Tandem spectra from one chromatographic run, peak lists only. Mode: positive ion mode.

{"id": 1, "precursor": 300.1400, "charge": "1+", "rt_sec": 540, "masses": [98.9884, 123.0276, 140.0796, 173.1839, 200.2150, 226.1778, 230.0886, 240.0494, 241.2409, 247.0224, 255.2605, 258.1620, 264.3005, 265.2112, 268.1443, 272.0764, 281.2748, 282.1341, 283.2907], "heights": [7, 5, 3, 3, 7, 5, 5, 9, 6, 12, 7, 10, 15, 16, 4, 7, 5, 62, 100]}

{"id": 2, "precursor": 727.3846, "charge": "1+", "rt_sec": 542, "masses": [184.0325, 321.2008, 327.3193, 328.3033, 344.1310, 351.1721, 371.1757, 393.3241, 472.7811, 495.3991, 585.9091, 597.2875, 629.3782, 642.2643, 643.0201, 663.4736, 664.4476, 666.8348, 667.4532, 668.5102, 669.4938, 670.3932, 683.1730, 691.2992, 707.2311, 708.5261, 709.4257, 710.4009], "heights": [8, 13, 59, 15, 11, 8, 8, 9, 11, 7, 8, 9, 39, 71, 11, 14, 18, 11, 22, 38, 100, 10, 23, 7, 15, 10, 58, 28]}

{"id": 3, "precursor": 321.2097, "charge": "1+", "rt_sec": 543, "masses": [81.0947, 122.9834, 137.1362, 138.9843, 149.0316, 155.1104, 165.1033, 192.1398, 193.1951, 197.2231, 207.1184, 228.2239, 231.2180, 233.1804, 239.1148, 245.0984, 249.2614, 261.2613, 265.2646, 266.1396, 275.2449, 280.1085, 291.1871, 302.3777, 303.2321, 304.3196], "heights": [3, 10, 5, 9, 5, 11, 4, 4, 4, 4, 4, 4, 5, 3, 3, 3, 5, 10, 10, 3, 16, 3, 5, 11, 100, 6]}

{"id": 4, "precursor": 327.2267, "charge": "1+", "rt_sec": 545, "masses": [89.0769, 111.1147, 113.0320, 132.9961, 137.0094, 151.1432, 175.0717, 177.0801, 197.0941, 217.1741, 221.0896, 235.2405, 239.0194, 250.9651, 253.2376, 267.1784, 268.1044, 269.0919, 271.2307, 281.2114, 282.0124, 283.2674, 285.1379, 291.2929, 295.2304, 299.2833, 309.2115, 310.2462], "heights": [10, 6, 6, 41, 8, 9, 11, 19, 12, 13, 8, 11, 8, 47, 40, 30, 7, 8, 11, 11, 6, 12, 12, 13, 13, 6, 100, 19]}

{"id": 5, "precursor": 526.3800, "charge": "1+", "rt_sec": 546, "masses": [104.1069, 105.1102, 184.0735, 185.0771, 186.0779, 507.3655, 508.3666, 526.3773], "heights": [42, 12, 100, 38, 25, 3, 11, 29]}

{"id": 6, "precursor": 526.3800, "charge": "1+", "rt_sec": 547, "masses": [184.0321, 185.0139, 186.0133, 506.3469, 507.3566, 508.3199], "heights": [37, 14, 6, 4, 89, 100]}

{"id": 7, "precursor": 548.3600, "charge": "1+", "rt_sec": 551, "masses": [487.2610, 488.2374, 489.1723], "heights": [10, 88, 100]}

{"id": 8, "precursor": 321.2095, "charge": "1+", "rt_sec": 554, "masses": [89.0458, 97.1111, 106.9750, 109.1389, 145.0174, 156.0466, 167.0323, 177.1488, 177.9938, 180.9612, 183.0200, 215.0941, 219.1716, 233.1118, 243.2232, 247.0930, 261.1551, 265.0295, 275.2121, 277.1403, 279.1279, 280.0745, 285.2253, 286.0886, 292.2095, 303.2530, 303.9824, 311.6875], "heights": [11, 11, 5, 6, 9, 6, 6, 7, 5, 6, 6, 13, 7, 7, 7, 5, 12, 6, 6, 6, 11, 9, 18, 6, 6, 100, 9, 6]}

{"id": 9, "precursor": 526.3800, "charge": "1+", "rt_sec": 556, "masses": [104.1070, 105.1102, 184.0736, 185.0772, 186.0780, 343.3116, 508.3676, 526.3772], "heights": [46, 14, 100, 37, 28, 3, 11, 31]}

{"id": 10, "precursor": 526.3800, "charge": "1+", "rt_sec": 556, "masses": [183.9753, 184.9884, 186.0209, 506.3591, 507.4142, 508.3127], "heights": [16, 7, 5, 4, 11, 100]}

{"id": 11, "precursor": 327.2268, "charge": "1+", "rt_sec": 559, "masses": [89.0527, 99.0722, 123.0867, 129.0354, 132.9361, 136.9393, 138.9947, 147.0517, 174.9809, 177.1212, 183.1419, 197.0388, 217.1777, 221.0608, 229.2867, 235.2373, 239.1765, 250.9829, 253.0732, 267.2073, 271.1245, 281.1715, 285.1678, 291.2620, 295.2517, 299.3445, 309.1495, 310.1832], "heights": [7, 8, 7, 5, 33, 12, 4, 6, 8, 21, 6, 12, 13, 15, 5, 18, 11, 56, 39, 24, 12, 10, 15, 14, 9, 7, 100, 11]}

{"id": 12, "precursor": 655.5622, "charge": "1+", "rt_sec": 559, "masses": [129.0826, 175.7941, 214.0611, 214.9643, 215.7619, 215.7834, 236.2874, 318.9449, 322.8181, 328.8337, 373.1614, 375.1816, 459.0954, 464.4760, 465.6922, 570.0349, 603.7555], "heights": [9, 10, 9, 9, 10, 11, 9, 10, 10, 100, 11, 18, 10, 10, 13, 9, 11]}

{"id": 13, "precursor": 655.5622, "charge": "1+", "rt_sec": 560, "masses": [322.8276, 328.8190, 373.1374, 375.2309, 377.0899, 399.3370, 499.1024, 520.2593, 524.3163, 531.4776, 534.5012, 535.2305, 557.8535, 570.2216, 571.1899, 578.9937, 592.3965, 593.1973, 595.2552, 596.2103, 597.1776, 598.5026, 599.4189, 613.0770, 614.3100, 620.1800, 637.3782, 638.3585], "heights": [30, 57, 23, 52, 40, 16, 17, 22, 26, 28, 22, 27, 25, 90, 72, 20, 17, 19, 60, 21, 50, 27, 56, 18, 39, 30, 100, 84]}

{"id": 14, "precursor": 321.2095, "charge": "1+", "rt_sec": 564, "masses": [89.0488, 109.1334, 123.1501, 133.0993, 136.9525, 156.1493, 173.1974, 193.2206, 195.1512, 207.1767, 219.1865, 235.0252, 237.2380, 251.2667, 260.2013, 261.2284, 275.2387, 277.3422, 279.0543, 285.1835, 302.2940, 303.3370], "heights": [4, 6, 9, 4, 4, 3, 4, 5, 23, 7, 5, 6, 4, 7, 6, 15, 4, 8, 6, 10, 9, 100]}

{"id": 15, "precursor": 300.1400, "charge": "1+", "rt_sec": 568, "masses": [85.8757, 112.0834, 113.9292, 123.1188, 123.9488, 141.1602, 147.1589, 155.0825, 165.0356, 168.1749, 200.8644, 256.2352, 264.2553, 272.3293, 279.0926, 283.3030], "heights": [8, 7, 3, 6, 5, 6, 5, 6, 4, 19, 3, 7, 7, 4, 7, 100]}

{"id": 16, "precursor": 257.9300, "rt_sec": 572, "masses": [85.0329, 104.0775, 114.0134, 117.0631, 123.0002, 129.0148, 143.1721, 153.1300, 170.0349, 171.2077, 177.0981, 187.2263, 196.0569, 198.0169, 199.0778, 207.0687, 213.0289, 214.2491, 215.0880, 216.2458, 216.9989, 221.1812, 222.2608, 226.2093, 230.0827, 239.1929, 240.2295, 241.1489], "heights": [4, 10, 4, 4, 6, 5, 3, 3, 13, 10, 11, 11, 7, 7, 10, 4, 5, 5, 8, 16, 5, 4, 4, 11, 6, 22, 34, 100]}

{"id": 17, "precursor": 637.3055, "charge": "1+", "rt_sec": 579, "masses": [306.8544, 336.9406, 363.1073, 393.0037, 413.0226, 449.1214, 469.0305, 525.0947, 581.1602, 618.7006, 619.3730, 628.7681], "heights": [8, 18, 4, 54, 5, 5, 12, 21, 100, 3, 5, 6]}

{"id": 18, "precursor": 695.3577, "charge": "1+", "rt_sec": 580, "masses": [164.9203, 169.7989, 184.0736, 204.9481, 248.8665, 357.1456, 383.1567, 457.1937, 476.0700, 510.5412, 621.3934, 637.4103], "heights": [10, 11, 63, 10, 10, 16, 18, 100, 11, 11, 14, 25]}

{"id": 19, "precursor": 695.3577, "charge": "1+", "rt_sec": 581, "masses": [184.0780, 365.0326, 371.2290, 397.2260, 453.3548, 457.2614, 501.2220, 503.1384, 509.3555, 521.3256, 560.0692, 567.6949, 575.2925, 595.2070, 597.5696, 607.3184, 610.3090, 619.7525, 621.3134, 627.0432, 628.7596, 634.7362, 635.5095, 637.3637, 649.5596, 659.7748, 677.2783, 678.4517], "heights": [24, 18, 7, 19, 13, 41, 7, 7, 7, 10, 7, 10, 8, 7, 13, 9, 35, 7, 26, 7, 8, 18, 21, 54, 10, 16, 100, 25]}

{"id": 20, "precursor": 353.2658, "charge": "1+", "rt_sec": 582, "masses": [95.0903, 109.0217, 111.1376, 123.1088, 125.0938, 137.1019, 151.1368, 161.0937, 165.1737, 167.1378, 173.0552, 191.0828, 193.2267, 197.2095, 218.0468, 230.2016, 233.2704, 247.2899, 279.1772, 293.3553, 294.7279, 295.3699, 307.3073, 311.3530, 312.1908, 317.3646, 335.2071, 336.3444], "heights": [9, 17, 9, 14, 9, 9, 15, 6, 14, 6, 7, 7, 13, 6, 7, 25, 9, 7, 20, 13, 6, 6, 8, 7, 7, 11, 100, 13]}

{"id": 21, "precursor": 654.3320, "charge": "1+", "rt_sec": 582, "masses": [328.8343, 329.0978, 330.1007, 409.0637, 410.0673, 541.1581, 542.1611, 597.2198, 598.2238, 637.3058], "heights": [7, 10, 7, 9, 9, 15, 44, 13, 100, 25]}

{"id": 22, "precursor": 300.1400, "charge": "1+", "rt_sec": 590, "masses": [114.1339, 154.1100, 169.2140, 186.1942, 188.2425, 200.1152, 205.2622, 212.1093, 215.8434, 224.0030, 226.0526, 240.1328, 241.0258, 245.0090, 246.2165, 255.1851, 264.1794, 265.2594, 266.2703, 282.3176, 283.1978], "heights": [8, 10, 9, 12, 7, 6, 9, 18, 8, 10, 3, 28, 15, 15, 14, 27, 23, 17, 16, 60, 100]}

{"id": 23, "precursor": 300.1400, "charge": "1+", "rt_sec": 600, "masses": [95.0914, 106.0368, 113.9979, 122.0957, 143.9773, 154.0876, 168.0645, 175.1250, 186.0350, 190.1909, 197.2068, 198.2344, 240.2242, 241.0369, 244.1309, 254.8483, 259.0016, 266.2133, 272.3023, 282.3520, 283.3017], "heights": [5, 15, 7, 10, 5, 9, 5, 6, 24, 5, 3, 10, 18, 9, 3, 8, 10, 5, 22, 77, 100]}

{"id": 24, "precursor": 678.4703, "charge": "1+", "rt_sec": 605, "masses": [184.0116, 291.2672, 593.0538, 594.0681, 618.4177, 620.2300, 660.3747, 661.4487], "heights": [100, 5, 7, 6, 6, 3, 17, 98]}

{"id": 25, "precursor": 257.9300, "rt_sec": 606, "masses": [85.0819, 86.1193, 104.0388, 111.0851, 115.0480, 128.0376, 128.9775, 130.8943, 137.0807, 138.9364, 157.2048, 168.9358, 175.1656, 197.2482, 197.9622, 201.0701, 203.2559, 204.2299, 213.1219, 215.0081, 216.1013, 221.2289, 222.2802, 225.1586, 228.9747, 238.9908, 240.1760, 241.1890], "heights": [9, 8, 10, 24, 11, 16, 9, 7, 21, 9, 18, 9, 7, 28, 12, 9, 9, 16, 7, 28, 12, 10, 98, 7, 11, 22, 100, 84]}

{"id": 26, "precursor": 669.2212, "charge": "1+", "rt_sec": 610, "masses": [180.1103, 293.1911, 311.1879, 352.8755, 386.0054, 389.1435, 460.8743, 534.8480, 549.4603, 569.4985, 571.3259, 581.6086, 582.4418, 584.0468, 593.4049, 606.2266, 609.2767, 611.2877, 613.3018, 627.1996, 628.0780, 632.5753, 633.2606, 637.5615, 639.7319, 650.1329, 650.7790, 651.4589], "heights": [32, 21, 42, 25, 24, 36, 35, 34, 21, 23, 45, 28, 20, 98, 19, 23, 70, 53, 100, 34, 19, 39, 37, 21, 56, 25, 21, 78]}

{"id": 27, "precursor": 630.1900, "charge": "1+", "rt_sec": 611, "masses": [171.0663, 207.1106, 209.0487, 223.0867, 224.0286, 225.1261, 269.1193, 281.1584, 283.2186, 297.1447, 299.0920, 355.1178, 356.1486, 357.1872, 371.1189, 372.1861, 373.1063, 389.1649, 425.3817, 445.1485, 446.1206, 447.0858, 494.1786, 593.6675, 594.9351, 611.6589, 612.5903, 613.3057], "heights": [3, 3, 8, 46, 17, 18, 7, 5, 5, 5, 3, 25, 17, 23, 59, 34, 100, 5, 3, 18, 9, 49, 6, 5, 65, 11, 5, 6]}

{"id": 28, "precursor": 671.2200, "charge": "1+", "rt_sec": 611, "masses": [191.2063, 309.2293, 318.8565, 369.1973, 372.0417, 402.8509, 417.2426, 431.4636, 467.0421, 478.5359, 504.5307, 541.1865, 554.6096, 556.3274, 573.5099, 582.4194, 586.1968, 589.3235, 605.6760, 610.8542, 611.6057, 614.3199, 615.3094, 624.5926, 638.0992, 653.5434, 654.5569, 662.3614], "heights": [15, 20, 34, 27, 15, 16, 19, 22, 12, 16, 26, 12, 16, 17, 21, 13, 60, 46, 19, 18, 81, 13, 24, 16, 16, 100, 56, 23]}

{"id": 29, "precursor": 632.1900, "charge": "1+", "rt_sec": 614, "masses": [207.0844, 209.0353, 222.9801, 224.0628, 225.0676, 225.8488, 355.1394, 357.1415, 358.1473, 359.1191, 371.1471, 372.1841, 373.0843, 374.1000, 375.1358, 392.1021, 447.0496, 448.1444, 449.1171, 547.2495, 569.6588, 571.8530, 581.0854, 596.1516, 597.1211, 613.7670, 614.6601, 615.4662], "heights": [11, 9, 20, 18, 38, 7, 14, 23, 12, 24, 18, 31, 100, 41, 72, 11, 28, 9, 15, 8, 16, 16, 10, 12, 45, 15, 18, 8]}

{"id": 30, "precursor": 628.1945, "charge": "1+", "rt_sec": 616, "masses": [206.9893, 222.9997, 225.0205, 297.0589, 354.9939, 371.0513, 428.9756, 445.1140, 592.9592, 610.5485, 611.2688], "heights": [9, 37, 4, 5, 34, 100, 4, 41, 37, 4, 5]}

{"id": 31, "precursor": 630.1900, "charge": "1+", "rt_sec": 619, "masses": [206.9250, 207.8814, 208.9422, 222.9487, 224.8005, 279.2099, 355.0125, 356.1254, 356.9855, 371.0048, 372.1320, 373.0076, 431.0571, 445.8765, 447.0866, 510.1462, 545.1089, 578.8710, 595.0505, 610.7103, 611.4387, 612.5338, 613.3794], "heights": [3, 3, 3, 29, 23, 4, 9, 7, 34, 41, 23, 100, 4, 8, 42, 7, 5, 10, 62, 8, 13, 17, 4]}

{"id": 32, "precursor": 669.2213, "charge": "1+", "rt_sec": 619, "masses": [147.0399, 231.2390, 325.1147, 357.1543, 371.1914, 389.3129, 397.0286, 425.2084, 469.3032, 481.3863, 506.4044, 509.1153, 534.3049, 540.0873, 551.3828, 552.5003, 571.3291, 584.0518, 587.2549, 588.1024, 593.4155, 605.7188, 609.2733, 613.3675, 637.2458, 650.4037, 651.3245, 660.6598], "heights": [24, 34, 33, 62, 25, 37, 24, 55, 35, 42, 36, 42, 36, 44, 46, 26, 66, 92, 34, 28, 49, 86, 47, 30, 27, 25, 100, 46]}

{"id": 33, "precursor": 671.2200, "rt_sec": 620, "masses": [211.0602, 286.2305, 391.2761, 404.9390, 444.3935, 447.0984, 457.3101, 483.4096, 497.3291, 512.8514, 535.1448, 558.7676, 578.4885, 586.0878, 605.2024, 608.0312, 610.5651, 611.4165, 613.3534, 625.2817, 627.2812, 633.9026, 641.3753, 646.9448, 652.8040, 653.5048, 654.4383, 662.7115], "heights": [13, 21, 23, 24, 32, 14, 43, 16, 26, 13, 13, 13, 13, 43, 19, 16, 15, 44, 14, 13, 35, 20, 16, 15, 100, 98, 77, 13]}

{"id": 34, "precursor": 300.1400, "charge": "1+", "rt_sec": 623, "masses": [81.0077, 83.0770, 97.0458, 120.9395, 144.0726, 160.0041, 166.1874, 175.1844, 184.8367, 186.1776, 197.7994, 198.8396, 206.0070, 212.0906, 236.8839, 237.9361, 258.1653, 259.1132, 264.0160, 265.2309, 266.3087, 270.2506, 272.2020, 273.9439, 282.2616, 283.2668, 284.1103], "heights": [4, 17, 3, 16, 4, 3, 11, 6, 4, 7, 8, 3, 4, 9, 12, 8, 8, 7, 25, 26, 7, 15, 9, 3, 54, 100, 5]}

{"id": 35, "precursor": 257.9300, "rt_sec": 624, "masses": [89.0266, 103.0965, 111.1476, 127.9511, 128.9040, 141.1661, 147.8992, 156.1557, 165.0442, 170.0471, 171.0811, 183.1149, 190.1000, 198.2216, 199.0767, 199.9054, 209.0639, 212.1245, 213.1176, 215.0629, 215.9750, 216.8079, 223.1747, 228.0281, 230.2731, 239.0931, 240.1779, 241.1416], "heights": [4, 7, 5, 11, 9, 5, 5, 5, 7, 10, 8, 9, 5, 17, 5, 13, 7, 8, 8, 5, 7, 18, 6, 6, 13, 72, 71, 100]}

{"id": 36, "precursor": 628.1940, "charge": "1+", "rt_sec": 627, "masses": [223.1952, 244.1090, 341.1498, 355.1231, 371.1472, 415.2546, 429.2481, 435.4005, 445.1154, 502.7577, 513.4323, 535.1030, 541.6831, 542.9747, 544.0928, 564.9380, 567.3157, 568.3853, 569.4502, 570.3037, 579.5073, 585.1368, 591.5748, 593.0931, 593.7592, 609.8346, 610.6094, 611.4896], "heights": [16, 8, 21, 32, 94, 54, 8, 8, 39, 10, 11, 9, 10, 31, 14, 15, 15, 18, 10, 13, 9, 11, 9, 44, 12, 43, 100, 60]}

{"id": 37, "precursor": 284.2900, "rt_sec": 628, "masses": [88.9799, 117.0343, 123.0174, 133.0344, 140.0143, 164.9466, 166.1515, 177.1199, 178.0550, 183.9435, 190.9425, 196.2131, 198.1530, 200.0133, 203.0336, 224.1258, 226.0771, 227.1912, 229.0530, 231.1479, 238.2359, 239.2250, 244.0471, 248.2346, 249.2448, 256.1955, 266.1431, 267.1163], "heights": [12, 14, 6, 13, 7, 6, 7, 16, 18, 8, 6, 26, 10, 22, 6, 35, 17, 8, 8, 7, 8, 11, 6, 39, 17, 6, 100, 60]}

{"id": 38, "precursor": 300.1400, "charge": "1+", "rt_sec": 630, "masses": [89.9634, 102.9985, 113.9822, 123.9957, 140.0085, 149.1652, 155.9608, 168.1861, 170.1033, 194.0016, 195.1682, 198.2333, 215.0351, 223.1763, 237.1036, 240.2466, 241.0048, 245.0752, 249.1336, 254.1908, 259.2159, 264.1765, 265.1834, 268.0906, 272.3099, 273.9169, 282.2017, 283.1821], "heights": [4, 6, 14, 35, 9, 9, 9, 33, 5, 6, 26, 10, 17, 9, 10, 54, 9, 5, 21, 4, 6, 15, 22, 18, 38, 7, 50, 100]}

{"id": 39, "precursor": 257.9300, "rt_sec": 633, "masses": [71.0965, 87.1120, 89.0091, 103.9802, 123.9960, 132.0528, 140.9543, 142.0115, 144.0968, 148.0510, 154.0671, 158.1031, 167.9385, 172.0991, 183.0103, 191.1415, 197.2356, 197.9786, 198.9701, 212.9440, 214.0576, 215.0397, 216.0090, 226.1935, 230.2256, 240.2349, 241.1446, 242.0406], "heights": [16, 8, 4, 11, 5, 5, 7, 5, 5, 5, 22, 8, 7, 16, 17, 4, 29, 22, 42, 12, 8, 10, 14, 10, 11, 39, 100, 9]}

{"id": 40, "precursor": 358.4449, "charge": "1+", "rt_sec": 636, "masses": [101.9148, 123.0659, 166.0443, 182.9760, 198.0464, 201.8416, 211.0707, 241.0720, 252.0948, 253.0919, 257.1414, 266.2479, 269.2143, 270.0386, 282.2188, 283.2079, 284.3290, 295.1165, 300.7121, 303.3454, 311.2351, 312.2156, 313.2027, 315.9252, 323.3167, 340.2816, 341.1066, 350.2162], "heights": [10, 10, 12, 8, 9, 12, 18, 24, 9, 12, 8, 38, 56, 28, 12, 9, 20, 16, 61, 13, 12, 14, 9, 23, 8, 97, 100, 12]}

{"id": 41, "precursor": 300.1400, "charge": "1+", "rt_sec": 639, "masses": [73.9827, 106.0249, 120.0101, 133.0665, 139.0444, 157.9725, 166.9653, 183.1689, 188.0273, 203.1582, 216.2460, 218.0161, 228.2491, 236.7618, 245.2556, 245.9461, 247.0237, 265.1853, 269.2850, 272.2933, 282.2587, 283.2304], "heights": [24, 13, 5, 4, 6, 17, 5, 15, 5, 11, 8, 16, 4, 7, 8, 13, 12, 27, 4, 3, 100, 90]}

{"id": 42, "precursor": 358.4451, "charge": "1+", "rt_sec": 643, "masses": [132.9527, 147.1954, 151.0430, 160.8448, 177.2235, 193.2047, 209.0475, 211.1964, 212.2450, 269.8063, 284.3203, 287.1190, 292.2705, 297.2048, 298.2824, 301.2400, 310.3705, 312.2747, 315.2061, 323.1260, 326.2403, 330.2756, 335.1097, 340.3991, 341.1513, 342.0765, 349.4229, 351.0963], "heights": [15, 13, 12, 20, 12, 13, 11, 35, 12, 85, 21, 58, 11, 17, 71, 11, 20, 25, 59, 11, 21, 25, 26, 60, 100, 33, 46, 14]}

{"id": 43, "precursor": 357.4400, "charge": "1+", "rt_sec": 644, "masses": [356.3509, 356.4336, 357.0622, 357.1476, 357.3086, 357.3500, 357.4397], "heights": [1, 13, 1, 20, 1, 1, 100]}

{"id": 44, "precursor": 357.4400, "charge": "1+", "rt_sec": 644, "masses": [97.1130, 103.1170, 108.0982, 111.0692, 113.1192, 115.0211, 136.9594, 151.1542, 185.1163, 201.1386, 209.0740, 245.2156, 247.2011, 248.2730, 249.2000, 264.2928, 265.1830, 268.9651, 283.2117, 296.1949, 297.1516, 299.1816, 311.3178, 312.2011, 314.9728, 339.2349, 340.2035, 343.0906], "heights": [5, 5, 5, 12, 9, 5, 5, 5, 9, 5, 21, 8, 23, 7, 8, 12, 60, 9, 36, 22, 19, 18, 15, 15, 9, 100, 11, 7]}

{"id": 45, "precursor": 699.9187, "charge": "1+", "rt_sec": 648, "masses": [176.8847, 184.0723, 185.8942, 244.8904, 264.0940, 311.2939, 312.2983, 357.1459, 360.1158, 482.2637, 556.2626, 563.8099, 636.4580, 695.8149, 699.9175], "heights": [1, 3, 1, 1, 2, 6, 6, 3, 2, 4, 1, 1, 1, 1, 100]}

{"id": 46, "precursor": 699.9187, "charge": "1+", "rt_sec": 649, "masses": [311.3450, 312.2292, 381.0203, 415.0630, 421.4051, 429.2324, 467.4522, 475.2402, 482.2640, 561.4343, 570.3913, 579.2548, 594.9667, 601.4449, 614.1349, 615.2303, 623.4329, 637.2490, 638.3565, 639.8683, 640.5579, 641.4064, 642.3815, 656.2511, 663.8561, 681.4534, 682.4527, 683.5359], "heights": [22, 13, 5, 7, 12, 6, 6, 6, 13, 11, 6, 17, 6, 18, 25, 38, 6, 8, 7, 16, 8, 18, 10, 9, 8, 31, 100, 86]}

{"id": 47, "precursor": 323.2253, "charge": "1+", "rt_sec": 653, "masses": [86.1201, 123.0549, 153.0470, 169.2111, 179.2311, 189.2022, 197.1170, 207.1159, 209.0827, 221.2191, 223.2072, 227.2769, 235.2137, 245.1377, 247.3099, 249.2681, 261.2989, 262.2298, 263.1576, 265.2403, 277.2137, 281.1501, 287.2257, 291.3442, 295.3460, 304.3452, 305.2177, 306.2022], "heights": [4, 8, 5, 7, 8, 4, 6, 10, 18, 4, 10, 4, 7, 4, 7, 5, 7, 26, 19, 18, 14, 13, 15, 5, 11, 9, 100, 10]}

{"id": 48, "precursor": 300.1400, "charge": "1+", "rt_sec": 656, "masses": [149.0161, 194.0706, 199.1245, 199.7688, 242.9191, 259.0516, 264.0203, 282.2357, 283.1992], "heights": [3, 7, 14, 6, 13, 26, 8, 56, 100]}

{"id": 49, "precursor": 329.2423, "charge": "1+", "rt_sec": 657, "masses": [137.0392, 187.1294, 237.1566, 251.2065, 253.0981, 255.2564, 268.2611, 283.2786, 311.2862, 312.3174], "heights": [3, 4, 4, 6, 9, 11, 100, 10, 48, 15]}

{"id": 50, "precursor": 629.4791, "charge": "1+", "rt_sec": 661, "masses": [133.0852, 136.8190, 156.1527, 164.0460, 182.2286, 187.0938, 205.9552, 226.2069, 245.7295, 270.0559, 306.7224, 322.8145, 328.8342, 409.3593, 524.0562, 566.1148, 573.3093, 610.4105, 629.4806], "heights": [1, 1, 1, 1, 1, 1, 1, 1, 1, 1, 1, 1, 1, 1, 1, 1, 2, 1, 100]}

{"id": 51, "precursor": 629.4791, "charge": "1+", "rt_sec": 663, "masses": [306.9374, 377.2446, 415.2166, 416.2429, 427.0787, 513.2398, 525.6628, 530.1986, 541.3512, 544.2519, 545.1472, 547.3392, 555.4056, 568.4003, 569.2256, 570.4635, 571.2639, 572.1747, 573.2826, 585.4005, 588.2589, 593.5129, 596.2729, 597.2831, 610.5632, 611.4005, 612.4500, 620.8536], "heights": [10, 9, 15, 14, 10, 12, 9, 10, 26, 27, 41, 10, 13, 10, 33, 9, 31, 15, 31, 9, 9, 13, 9, 12, 44, 100, 63, 14]}

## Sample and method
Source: Homo sapiens
Acquired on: LTQ Velos ETD
Study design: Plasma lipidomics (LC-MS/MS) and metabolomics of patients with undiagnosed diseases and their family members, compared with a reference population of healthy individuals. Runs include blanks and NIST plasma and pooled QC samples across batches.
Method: LC-MS/MS lipidomics, positive mode
Material: blood plasma
Clinical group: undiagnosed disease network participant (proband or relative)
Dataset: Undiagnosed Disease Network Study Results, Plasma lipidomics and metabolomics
